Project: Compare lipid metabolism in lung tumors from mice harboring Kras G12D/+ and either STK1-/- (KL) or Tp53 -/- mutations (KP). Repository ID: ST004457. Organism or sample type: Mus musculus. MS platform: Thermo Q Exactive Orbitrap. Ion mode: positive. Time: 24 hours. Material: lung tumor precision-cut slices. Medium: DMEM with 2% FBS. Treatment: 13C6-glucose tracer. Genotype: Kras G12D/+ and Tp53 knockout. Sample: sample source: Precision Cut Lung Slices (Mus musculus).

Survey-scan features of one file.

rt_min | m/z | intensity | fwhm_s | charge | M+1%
6.28 | 330.264 | 7.2e5 | 6 | 1 | 14
6.29 | 546.283 | 1.3e6 | 5 | 1 | 31
6.29 | 570.283 | 7.7e5 | 6 | 1 | 36
6.29 | 474.310 | 6.3e5 | 5 | - | -
6.29 | 279.159 | 6.9e6 | 6 | 1 | 16
6.29 | 298.347 | 5.7e6 | 9 | 1 | 23
6.29 | 301.141 | 3.6e6 | 6 | 1 | 16
6.29 | 471.318 | 2.4e6 | 5 | 1 | 32
6.30 | 568.324 | 8.8e5 | 9 | 1 | 31
6.30 | 281.247 | 6.9e5 | 16 | - | -
6.31 | 273.185 | 3.6e6 | 7 | 1 | 20
6.31 | 339.289 | 1.3e6 | 7 | 1 | 24
6.32 | 674.505 | 2.0e6 | 5 | 1 | 35
6.32 | 599.366 | 9.9e5 | 5 | 1 | 25
6.33 | 618.338 | 8.1e5 | 5 | 1 | 35
6.34 | 638.403 | 4.0e6 | 5 | 1 | 34
6.34 | 349.181 | 1.1e6 | 7 | 1 | 18
6.35 | 352.306 | 1.3e6 | 5 | 1 | 17
6.35 | 335.279 | 1.7e6 | 5 | 1 | 17
6.37 | 630.479 | 3.0e6 | 5 | 1 | 34
6.37 | 613.381 | 2.7e6 | 5 | 1 | 26
6.37 | 632.353 | 1.8e6 | 6 | 1 | 29
6.37 | 430.375 | 1.8e6 | 7 | 1 | 23
6.37 | 741.646 | 9.8e5 | 4 | 1 | 39
6.38 | 512.277 | 1.4e6 | 5 | 1 | 31
6.38 | 409.282 | 8.0e5 | 7 | - | -
6.38 | 554.288 | 6.3e5 | 5 | - | -
6.39 | 530.288 | 2.4e6 | 5 | 1 | 28
6.39 | 715.366 | 7.7e5 | 5 | 1 | 36
6.40 | 394.312 | 2.0e6 | 7 | - | -
6.40 | 552.270 | 1.1e6 | 5 | 1 | 31
6.40 | 636.387 | 8.9e5 | 5 | 1 | 34
6.42 | 586.452 | 3.6e6 | 5 | 1 | 30
6.42 | 355.284 | 7.4e5 | 39 | 1 | 29
6.43 | 291.253 | 2.5e6 | 6 | 1 | 16
6.43 | 308.279 | 7.3e5 | 6 | 1 | 20
6.44 | 624.387 | 2.2e6 | 5 | 1 | 33
6.46 | 416.337 | 4.5e6 | 6 | 1 | 23
6.46 | 490.290 | 3.3e6 | 5 | 1 | 22
6.46 | 299.306 | 1.2e6 | 9 | 1 | 18
6.46 | 475.332 | 1.1e6 | 5 | - | -
6.46 | 493.300 | 8.8e5 | 5 | 1 | 34
6.46 | 483.359 | 7.6e5 | 5 | 1 | 21
6.47 | 471.318 | 6.9e6 | 5 | 1 | 35
6.47 | 479.345 | 1.5e6 | 5 | - | -
6.47 | 481.352 | 1.4e6 | 5 | 1 | 28
6.47 | 476.335 | 1.4e6 | 5 | - | -
6.47 | 477.338 | 1.3e6 | 5 | - | -
6.47 | 474.328 | 1.3e6 | 5 | - | -
6.47 | 478.342 | 1.3e6 | 5 | - | -
6.47 | 480.349 | 8.5e5 | 5 | - | -
6.48 | 313.274 | 1.9e6 | 25 | 1 | 20
6.48 | 655.316 | 9.1e5 | 5 | 1 | 38
6.49 | 555.293 | 5.5e6 | 5 | 1 | 26
6.49 | 542.426 | 3.4e6 | 5 | 1 | 27
6.49 | 573.303 | 2.6e6 | 5 | 1 | 30
6.49 | 595.285 | 1.7e6 | 5 | 1 | 25
6.49 | 558.303 | 1.3e6 | 5 | 1 | 25
6.50 | 276.290 | 2.4e6 | 5 | 1 | 17
6.50 | 356.246 | 1.2e6 | 5 | 1 | 19
6.50 | 281.245 | 1.0e6 | 5 | 1 | 15
6.51 | 650.403 | 1.5e6 | 5 | 1 | 35
6.52 | 660.385 | 3.3e6 | 5 | 1 | 29
6.52 | 498.283 | 1.5e6 | 6 | 1 | 24
6.52 | 641.412 | 9.9e5 | 5 | 1 | 30
6.55 | 498.400 | 3.3e6 | 5 | 1 | 25
6.55 | 524.298 | 2.0e6 | 6 | 1 | 27
6.56 | 298.274 | 7.9e5 | 11 | 1 | 21
6.56 | 634.453 | 6.7e5 | 6 | 1 | 33
6.57 | 280.263 | 6.8e5 | 10 | 1 | 19
6.59 | 542.324 | 7.5e5 | 5 | 1 | 33
6.60 | 584.473 | 1.1e6 | 5 | 1 | 33
6.61 | 303.289 | 4.0e6 | 5 | 1 | 18
6.61 | 383.246 | 2.5e6 | 5 | 1 | 20
6.61 | 320.316 | 2.5e6 | 5 | 1 | 20
6.61 | 467.277 | 1.7e6 | 5 | 1 | 25
6.61 | 485.288 | 1.6e6 | 5 | 1 | 24
6.61 | 400.273 | 1.3e6 | 5 | 1 | 17
6.61 | 405.228 | 1.2e6 | 5 | 1 | 19
6.61 | 449.266 | 6.8e5 | 5 | 1 | 21
6.62 | 540.447 | 1.9e6 | 5 | 1 | 28
6.62 | 507.269 | 1.0e6 | 5 | 1 | 23
6.62 | 258.243 | 7.6e5 | 5 | 1 | 17
6.63 | 454.374 | 2.8e6 | 6 | 1 | 25
6.63 | 496.421 | 2.7e6 | 5 | 1 | 25
6.63 | 576.378 | 1.0e6 | 5 | 1 | 29
6.63 | 674.400 | 9.6e5 | 5 | 1 | 29
6.63 | 652.419 | 4.1e6 | 5 | 1 | 35
6.63 | 433.331 | 1.0e6 | 6 | 1 | 26
6.63 | 590.426 | 7.6e5 | 6 | 1 | 35
6.63 | 457.350 | 7.2e5 | 5 | 1 | 19
6.64 | 488.325 | 5.1e6 | 5 | 1 | 22
6.64 | 364.342 | 4.4e6 | 5 | 1 | 22
6.64 | 444.299 | 3.7e6 | 5 | 1 | 21
6.64 | 347.316 | 3.6e6 | 5 | 1 | 19
6.64 | 408.368 | 3.2e6 | 5 | 1 | 24
6.64 | 452.395 | 3.0e6 | 5 | 1 | 23
6.64 | 532.352 | 2.8e6 | 5 | 1 | 26
6.64 | 449.254 | 1.8e6 | 5 | 1 | 21
6.64 | 391.342 | 1.5e6 | 6 | 1 | 22
6.65 | 493.281 | 1.1e6 | 5 | 1 | 23
6.66 | 351.298 | 9.6e5 | 6 | 1 | 17
6.67 | 581.308 | 1.4e6 | 5 | 1 | 27
6.67 | 386.326 | 1.0e6 | 6 | 1 | 20
6.67 | 500.277 | 1.0e6 | 5 | 1 | 27
6.67 | 599.319 | 7.0e5 | 5 | 1 | 30
6.68 | 487.356 | 3.3e6 | 5 | 1 | 25
6.68 | 339.289 | 1.0e6 | 8 | 1 | 21
6.69 | 482.324 | 1.3e6 | 5 | 1 | 21
6.70 | 524.298 | 5.0e6 | 6 | 1 | 26
6.70 | 410.347 | 2.4e6 | 5 | 1 | 19
6.70 | 546.400 | 8.9e5 | 6 | 1 | 29
6.71 | 546.280 | 9.1e5 | 6 | 1 | 27
6.71 | 517.330 | 9.0e5 | 5 | 1 | 25
6.72 | 403.232 | 2.8e6 | 5 | 1 | 22
6.72 | 570.340 | 1.4e6 | 6 | 1 | 28
6.72 | 329.159 | 1.2e6 | 5 | 1 | 16
6.74 | 442.353 | 1.6e6 | 7 | 1 | 27
6.74 | 596.392 | 1.5e6 | 5 | 1 | 35
6.74 | 397.331 | 8.2e5 | 14 | 1 | 25
6.75 | 516.306 | 6.1e6 | 6 | 1 | 25
6.75 | 669.444 | 5.1e6 | 5 | 1 | 27
6.75 | 519.316 | 1.4e6 | 7 | 1 | 23
6.75 | 691.425 | 1.2e6 | 5 | 1 | 33
6.76 | 704.390 | 7.7e5 | 6 | 1 | 37
6.77 | 502.374 | 8.9e5 | 6 | 1 | 26
6.77 | 445.309 | 8.8e5 | 5 | 1 | 27
6.78 | 349.295 | 1.3e6 | 5 | 1 | 19
6.79 | 366.321 | 1.2e6 | 5 | 1 | 23
6.79 | 528.293 | 8.5e5 | 6 | 1 | 24
6.82 | 452.277 | 2.6e6 | 7 | 1 | 21
6.82 | 559.324 | 2.0e6 | 5 | 1 | 24
6.83 | 313.321 | 2.9e6 | 13 | 1 | 21
6.83 | 542.322 | 2.3e6 | 5 | 1 | 28
6.83 | 545.332 | 1.3e6 | 5 | 1 | 23
6.83 | 600.468 | 8.5e5 | 5 | 1 | 31
6.83 | 508.304 | 7.3e5 | 5 | 1 | 29
6.84 | 332.321 | 1.6e6 | 7 | 1 | 19
6.84 | 569.332 | 7.8e5 | 6 | - | -
6.85 | 592.350 | 2.6e6 | 5 | 1 | 29
6.85 | 566.322 | 2.1e6 | 6 | 1 | 28
6.85 | 454.329 | 6.9e5 | 5 | 1 | 24
6.86 | 547.350 | 6.0e6 | 6 | 1 | 27
6.86 | 574.340 | 5.0e6 | 5 | 1 | 28
6.86 | 448.342 | 4.3e6 | 5 | 1 | 30
6.86 | 568.340 | 3.7e6 | 6 | 1 | 33
6.86 | 614.332 | 1.6e6 | 5 | 1 | 26
6.86 | 571.350 | 1.1e6 | 5 | 1 | 28
6.87 | 486.349 | 7.0e5 | 6 | - | -
6.88 | 482.324 | 4.8e6 | 5 | 1 | 26
6.88 | 509.338 | 2.8e6 | 6 | 1 | 25
6.88 | 485.334 | 1.2e6 | 5 | 1 | 19
6.88 | 504.306 | 8.3e5 | 5 | 1 | 25
6.89 | 305.269 | 1.6e6 | 6 | 1 | 17
6.90 | 517.330 | 6.4e6 | 6 | 1 | 26
6.90 | 539.312 | 1.1e6 | 5 | 1 | 26
6.90 | 467.373 | 8.1e5 | 8 | 1 | 25
6.91 | 556.442 | 1.2e6 | 5 | 1 | 30
6.92 | 478.293 | 4.0e6 | 5 | 1 | 25
6.92 | 481.303 | 8.5e5 | 5 | 1 | 22
6.95 | 526.293 | 4.1e6 | 5 | 1 | 28
6.95 | 524.275 | 2.1e6 | 5 | 1 | 27
6.95 | 505.303 | 1.8e6 | 5 | 1 | 21
6.95 | 529.303 | 1.1e6 | 5 | 1 | 22
6.95 | 467.290 | 7.4e5 | 5 | 1 | 23
6.96 | 445.309 | 5.4e6 | 6 | 1 | 20
6.96 | 410.267 | 8.8e5 | 5 | 1 | 22
6.97 | 348.274 | 1.6e6 | 5 | 1 | 18
6.97 | 311.294 | 2.4e6 | 5 | 1 | 20
6.97 | 728.447 | 8.8e5 | 5 | 1 | 41
6.98 | 706.465 | 3.0e6 | 5 | 1 | 38
6.99 | 504.334 | 4.1e6 | 5 | 1 | 26
6.99 | 486.324 | 4.1e6 | 5 | 1 | 26
6.99 | 512.416 | 1.8e6 | 6 | 1 | 27
6.99 | 526.316 | 1.7e6 | 5 | - | -
6.99 | 332.321 | 1.7e6 | 5 | 1 | 21
6.99 | 468.314 | 1.5e6 | 5 | 1 | 22
6.99 | 261.242 | 1.3e6 | 5 | 1 | 15
7.00 | 326.378 | 6.4e6 | 9 | 1 | 23
7.00 | 545.333 | 2.0e6 | 7 | 1 | 25
7.00 | 590.322 | 2.0e6 | 6 | 1 | 30
7.01 | 542.322 | 5.5e6 | 6 | 1 | 28
7.01 | 571.350 | 3.1e6 | 5 | 1 | 29
7.02 | 582.295 | 6.3e5 | 6 | 1 | 28
7.03 | 566.322 | 6.9e6 | 5 | 1 | 29
7.03 | 569.332 | 1.7e6 | 5 | 1 | 23
7.07 | 468.389 | 2.2e6 | 5 | 1 | 25
7.08 | 694.465 | 1.3e6 | 5 | 1 | 38
7.09 | 548.274 | 1.7e6 | 6 | 1 | 28
7.09 | 341.305 | 1.5e6 | 6 | 1 | 22
7.09 | 624.387 | 1.2e6 | 5 | 1 | 31
7.09 | 500.275 | 1.1e6 | 6 | 1 | 21
7.10 | 524.275 | 4.6e6 | 7 | 1 | 25
7.10 | 529.303 | 3.1e6 | 6 | 1 | 25
7.10 | 422.324 | 2.6e6 | 7 | 1 | 23
7.11 | 505.302 | 4.5e6 | 6 | 1 | 22
7.11 | 481.303 | 2.3e6 | 5 | 1 | 19
7.11 | 511.390 | 1.6e6 | 5 | 1 | 31
7.11 | 507.376 | 1.5e6 | 5 | - | -
7.11 | 505.369 | 1.2e6 | 5 | - | -
